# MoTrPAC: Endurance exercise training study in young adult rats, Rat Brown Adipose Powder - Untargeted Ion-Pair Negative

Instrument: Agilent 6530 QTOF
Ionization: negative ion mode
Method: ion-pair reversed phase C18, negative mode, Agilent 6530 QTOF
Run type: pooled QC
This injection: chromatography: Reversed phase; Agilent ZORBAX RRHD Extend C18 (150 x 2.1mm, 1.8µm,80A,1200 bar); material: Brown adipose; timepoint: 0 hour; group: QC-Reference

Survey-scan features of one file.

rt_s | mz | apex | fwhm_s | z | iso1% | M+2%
544 | 740.085 | 5.6e3 | 10 | 1 | 32 | 20
544 | 762.067 | 3.5e3 | 11 | - | - | -
544 | 671.073 | 2.7e3 | 8 | 1 | 65 | 29
545 | 667.064 | 4.3e3 | 7 | 1 | 32 | 64
545 | 844.358 | 2.8e3 | 8 | 1 | 53 | 28
545 | 733.051 | 2.6e3 | 9 | - | - | -
546 | 958.206 | 4.2e3 | 9 | 1 | 47 | 22
546 | 677.090 | 3.2e3 | 9 | 1 | 31 | -
546 | 847.046 | 2.2e3 | 11 | 1 | 36 | -
547 | 395.088 | 4.4e3 | 7 | 1 | 22 | -
547 | 980.185 | 2.9e3 | 9 | - | - | -
547 | 661.126 | 2.2e3 | 7 | 1 | 22 | 31
548 | 576.106 | 2.7e3 | 7 | - | - | -
548 | 87.045 | 2.5e3 | 11 | - | - | -
549 | 641.154 | 2.7e3 | 6 | - | - | -
550 | 486.877 | 3.3e3 | 15 | - | - | -
550 | 117.019 | 2.3e3 | 5 | - | - | -
550 | 214.988 | 2.3e3 | 5 | - | - | -
551 | 201.997 | 1.9e3 | 5 | - | - | -
554 | 714.112 | 8.2e3 | 7 | 1 | 28 | 8
554 | 304.061 | 3.5e3 | 6 | - | - | -
555 | 536.069 | 2.9e3 | 6 | 1 | 38 | -
555 | 651.116 | 2.4e3 | 6 | - | - | -
555 | 862.152 | 2.2e3 | 4 | 1 | 53 | -
555 | 822.179 | 2.1e3 | 7 | - | - | -
555 | 421.064 | 1.9e3 | 4 | - | - | -
555 | 840.171 | 1.9e3 | 5 | 1 | 43 | -
556 | 210.028 | 2.6e3 | 7 | - | - | -
556 | 78.959 | 2.4e3 | 10 | - | - | -
558 | 231.944 | 2.6e3 | 9 | - | - | -
558 | 641.155 | 2.2e3 | 7 | - | - | -
559 | 161.914 | 4.2e3 | 16 | - | - | -
559 | 571.854 | 3.4e3 | 15 | - | - | -
559 | 656.831 | 2.7e3 | 13 | - | - | -
559 | 735.793 | 2.0e3 | 15 | - | - | -
559 | 222.952 | 1.9e3 | 13 | - | - | -
559 | 650.814 | 1.9e3 | 17 | - | - | -
560 | 225.927 | 5.2e3 | 16 | - | - | -
560 | 698.117 | 2.3e3 | 6 | 1 | 38 | -
560 | 383.983 | 2.0e3 | 15 | - | - | -
562 | 604.070 | 7.0e3 | 6 | 1 | 26 | -
562 | 841.962 | 2.4e3 | 9 | 1 | 28 | 17
562 | 750.968 | 2.1e3 | 5 | - | - | -
563 | 650.028 | 5.7e3 | 7 | - | - | -
563 | 756.985 | 5.1e3 | 8 | 1 | 17 | -
563 | 1175.066 | 5.0e3 | 5 | 1 | 38 | -
563 | 665.990 | 4.8e3 | 7 | 1 | 22 | -
563 | 622.069 | 2.7e3 | 7 | 1 | 38 | -
563 | 883.239 | 2.3e3 | 7 | 1 | 33 | -
563 | 1197.047 | 2.1e3 | 5 | - | - | -
565 | 704.042 | 3.3e3 | 7 | - | - | -
565 | 710.058 | 3.1e3 | 9 | - | - | -
566 | 707.016 | 6.5e3 | 8 | 1 | 24 | 13
566 | 882.989 | 3.9e3 | 9 | 1 | 30 | 15
566 | 705.998 | 2.1e3 | 5 | - | - | -
566 | 1052.944 | 1.9e3 | 8 | - | - | -
567 | 791.994 | 3.5e3 | 7 | - | - | -
567 | 924.266 | 3.1e3 | 8 | 1 | 37 | -
567 | 967.965 | 2.8e3 | 8 | - | - | -
567 | 961.949 | 2.4e3 | 7 | - | - | -
567 | 876.971 | 2.1e3 | 8 | - | - | -
568 | 535.038 | 4.9e3 | 5 | - | - | -
569 | 386.033 | 7.9e3 | 6 | 1 | 20 | 25
569 | 174.041 | 4.7e3 | 5 | - | - | -
570 | 259.018 | 3.6e3 | 6 | - | - | -
571 | 656.831 | 2.6e3 | 19 | - | - | -
572 | 387.027 | 2.0e3 | 7 | - | - | -
574 | 588.074 | 7.4e3 | 6 | 1 | 22 | 7
575 | 161.914 | 5.5e3 | 24 | - | - | -
575 | 401.899 | 3.3e3 | 19 | - | - | -
575 | 565.837 | 2.2e3 | 21 | - | - | -
576 | 231.943 | 2.3e3 | 21 | - | - | -
576 | 735.791 | 2.0e3 | 13 | - | - | -
577 | 336.072 | 2.7e3 | 5 | - | - | -
577 | 826.787 | 1.9e3 | 16 | - | - | -
578 | 571.854 | 3.2e3 | 20 | - | - | -
578 | 741.808 | 2.1e3 | 18 | - | - | -
579 | 486.876 | 3.8e3 | 19 | - | - | -
581 | 665.025 | 4.8e3 | 6 | 1 | 23 | -
581 | 580.046 | 4.1e3 | 5 | 1 | 27 | -
581 | 750.002 | 2.5e3 | 6 | 1 | 28 | -
582 | 245.023 | 3.4e3 | 4 | - | - | -
583 | 442.018 | 3.4e3 | 6 | - | - | -
583 | 160.044 | 2.0e3 | 5 | - | - | -
583 | 483.930 | 1.9e3 | 7 | - | - | -
584 | 395.882 | 1.9e3 | 21 | - | - | -
585 | 487.975 | 2.4e3 | 9 | - | - | -
586 | 487.972 | 2.1e3 | 6 | - | - | -
587 | 137.038 | 5.0e3 | 5 | - | - | -
587 | 369.276 | 4.7e3 | 10 | 1 | 31 | -
587 | 375.226 | 2.7e3 | 8 | - | - | -
587 | 222.016 | 2.4e3 | 5 | - | - | -
587 | 119.036 | 2.1e3 | 12 | - | - | -
588 | 59.015 | 7.9e3 | 14 | - | - | -
588 | 827.046 | 2.2e3 | 6 | 1 | 42 | 22
590 | 840.037 | 3.6e3 | 5 | 1 | 35 | 21
590 | 862.017 | 2.2e3 | 6 | - | - | -
592 | 424.125 | 4.4e3 | 6 | 1 | 21 | -
592 | 784.067 | 2.4e3 | 5 | 1 | 31 | -
592 | 361.128 | 2.2e3 | 5 | - | - | -
594 | 686.099 | 4.4e3 | 5 | 1 | 22 | -
595 | 545.971 | 3.3e3 | 6 | - | - | -
595 | 523.990 | 3.0e3 | 6 | - | - | -
596 | 787.916 | 2.5e3 | 6 | - | - | -
597 | 532.982 | 7.9e3 | 7 | 1 | 22 | -
597 | 875.033 | 7.2e3 | 5 | 1 | 31 | -
597 | 448.004 | 5.9e3 | 7 | 1 | 34 | -
597 | 572.079 | 5.4e3 | 7 | 1 | 24 | -
597 | 617.958 | 5.1e3 | 5 | 1 | 14 | -
597 | 897.015 | 3.2e3 | 6 | 1 | 23 | -
598 | 609.129 | 3.1e3 | 9 | 1 | 23 | -
598 | 702.936 | 3.0e3 | 7 | 1 | 29 | -
599 | 326.193 | 3.9e3 | 84 | - | - | -
603 | 674.083 | 2.1e3 | 9 | 1 | 39 | -
604 | 662.156 | 2.5e3 | 7 | 1 | 58 | -
607 | 916.212 | 3.2e3 | 6 | 1 | 60 | 33
607 | 493.107 | 2.3e3 | 7 | - | - | -
608 | 263.028 | 2.3e3 | 5 | - | - | -
609 | 826.791 | 1.9e3 | 12 | - | - | -
615 | 124.984 | 5.6e3 | 62 | - | - | -
615 | 143.991 | 3.1e3 | 32 | - | - | -
619 | 764.555 | 2.0e3 | 28 | - | - | -
622 | 443.251 | 2.4e3 | 9 | 1 | 34 | -
624 | 345.134 | 6.6e3 | 6 | 1 | 25 | 17
625 | 325.067 | 1.9e3 | 6 | - | - | -
626 | 303.083 | 3.5e3 | 5 | 1 | 21 | -
627 | 285.072 | 2.0e3 | 6 | - | - | -
633 | 212.002 | 2.8e3 | 5 | - | - | -
634 | 685.044 | 6.6e3 | 6 | 1 | 24 | -
634 | 883.213 | 6.2e3 | 5 | 1 | 45 | -
634 | 530.039 | 4.5e3 | 5 | 1 | 37 | -
634 | 855.000 | 4.2e3 | 5 | 1 | 25 | -
634 | 679.028 | 3.1e3 | 6 | - | - | -
634 | 1081.380 | 3.0e3 | 5 | - | - | -
634 | 1053.169 | 2.5e3 | 5 | 1 | 43 | 28
634 | 1047.151 | 2.3e3 | 5 | 1 | 40 | -
634 | 1166.358 | 2.2e3 | 4 | 1 | 104 | -
634 | 962.174 | 2.2e3 | 5 | 1 | 63 | -
634 | 939.977 | 1.9e3 | 6 | 1 | 31 | -
635 | 798.234 | 7.9e3 | 5 | 1 | 49 | 18
635 | 770.023 | 6.0e3 | 5 | 1 | 20 | 15
635 | 509.140 | 4.9e3 | 6 | 1 | 33 | -
635 | 594.049 | 4.5e3 | 6 | - | - | -
635 | 512.116 | 4.3e3 | 6 | 1 | 38 | -
635 | 795.261 | 3.7e3 | 5 | 1 | 51 | 21
635 | 527.045 | 3.3e3 | 6 | - | - | -
635 | 764.005 | 3.3e3 | 7 | - | - | -
635 | 968.190 | 3.1e3 | 5 | 1 | 52 | -
635 | 509.071 | 2.7e3 | 6 | - | - | -
635 | 848.984 | 2.2e3 | 7 | - | - | -
635 | 443.064 | 2.2e3 | 5 | - | - | -
636 | 493.095 | 2.0e3 | 5 | - | - | -
637 | 565.837 | 3.8e3 | 18 | - | - | -
638 | 347.149 | 8.1e3 | 5 | 1 | 21 | -
638 | 395.882 | 5.1e3 | 13 | - | - | -
638 | 820.770 | 3.5e3 | 15 | - | - | -
638 | 480.859 | 2.6e3 | 17 | - | - | -
639 | 707.969 | 3.9e3 | 5 | - | - | -
639 | 868.063 | 2.6e3 | 22 | 1 | 28 | -
640 | 601.009 | 5.3e3 | 6 | - | - | -
640 | 650.814 | 3.7e3 | 18 | - | - | -
640 | 735.792 | 3.6e3 | 16 | - | - | -
640 | 877.923 | 3.0e3 | 6 | - | - | -
640 | 792.946 | 3.0e3 | 6 | - | - | -
640 | 622.990 | 2.8e3 | 6 | - | - | -
640 | 685.986 | 2.7e3 | 5 | - | - | -
640 | 962.900 | 2.0e3 | 6 | - | - | -
642 | 905.747 | 2.6e3 | 15 | - | - | -
643 | 990.724 | 2.0e3 | 15 | - | - | -
644 | 891.108 | 2.7e3 | 6 | 1 | 40 | -
644 | 310.904 | 2.3e3 | 20 | - | - | -
644 | 1061.064 | 1.9e3 | 8 | 1 | 44 | -
645 | 806.132 | 3.3e3 | 7 | 1 | 37 | -
645 | 976.084 | 2.3e3 | 6 | 1 | 30 | -
645 | 869.127 | 2.2e3 | 5 | 1 | 31 | -
649 | 634.929 | 1.9e3 | 9 | - | - | -
650 | 612.948 | 3.3e3 | 10 | 1 | 17 | -
651 | 527.970 | 4.3e3 | 10 | 1 | 16 | -
651 | 417.119 | 3.3e3 | 6 | 1 | 25 | -
651 | 480.114 | 2.2e3 | 6 | - | - | -
652 | 521.007 | 2.1e3 | 9 | - | - | -
653 | 744.084 | 2.0e3 | 5 | - | - | -
657 | 497.075 | 2.2e3 | 5 | - | - | -
666 | 217.003 | 1.9e3 | 10 | - | - | -
671 | 187.007 | 4.8e3 | 4 | - | - | -
671 | 459.193 | 4.7e3 | 5 | 1 | 26 | -
671 | 178.978 | 2.6e3 | 5 | - | - | -
672 | 395.149 | 6.5e3 | 26 | 1 | 32 | 11
672 | 130.992 | 5.6e3 | 9 | - | - | -
672 | 116.928 | 5.2e3 | 28 | - | - | -
672 | 99.926 | 3.1e3 | 19 | - | - | -
672 | 125.983 | 2.6e3 | 11 | - | - | -
672 | 379.296 | 2.2e3 | 6 | 1 | 26 | -
673 | 128.950 | 2.7e3 | 16 | - | - | -
674 | 63.993 | 6.7e3 | 11 | - | - | -
674 | 241.011 | 4.0e3 | 7 | - | - | -
674 | 112.986 | 2.6e3 | 8 | - | - | -
676 | 100.934 | 7.5e3 | 20 | - | - | -
676 | 161.914 | 6.9e3 | 11 | - | - | -
676 | 131.945 | 5.9e3 | 18 | - | - | -
